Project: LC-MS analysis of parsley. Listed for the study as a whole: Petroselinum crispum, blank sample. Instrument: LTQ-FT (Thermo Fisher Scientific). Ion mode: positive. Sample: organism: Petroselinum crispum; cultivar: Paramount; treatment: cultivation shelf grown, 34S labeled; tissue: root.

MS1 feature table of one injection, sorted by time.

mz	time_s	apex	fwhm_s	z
443.3352	6010	3.1e4	38	-
350.2670	6010	1.8e4	17	-
794.4249	6013	3.3e4	29	-
345.2814	6013	3.2e4	61	-
899.5807	6013	2.0e4	29	-
910.6477	6017	1.3e5	49	1
556.4011	6017	8.6e4	15	-
565.1558	6017	4.6e4	142	-
705.5279	6017	3.4e4	24	-
339.1592	6020	8.7e4	12	-
614.3170	6020	7.5e4	13	-
425.3002	6020	2.7e4	17	-
407.2580	6022	1.1e5	20	1
262.2165	6022	1.0e5	26	1
516.3670	6022	8.5e4	13	-
834.6145	6022	6.1e4	27	-
855.5474	6022	5.5e4	42	-
956.5374	6022	4.5e4	17	-
429.3184	6022	3.4e4	20	-
427.3783	6026	5.5e4	41	-
967.4255	6026	4.3e4	20	-
958.6041	6030	5.6e4	20	-
651.1591	6030	4.5e4	88	-
517.9667	6030	1.9e4	32	-
790.5902	6034	5.5e4	35	-
811.5222	6034	4.2e4	65	-
434.2451	6037	1.2e5	19	-
635.4096	6037	3.8e4	13	-
916.5360	6037	3.4e4	25	-
746.5573	6037	2.9e4	47	-
428.3823	6037	2.2e4	20	-
313.2737	6037	1.9e4	26	-
941.6198	6039	8.7e4	70	1
198.1851	6039	3.7e4	29	-
520.4651	6039	2.1e4	32	-
614.4838	6042	6.5e4	18	-
614.7406	6042	4.6e4	35	-
560.3208	6042	3.7e4	43	-
562.0728	6042	3.1e4	26	-
687.4889	6042	3.0e4	46	-
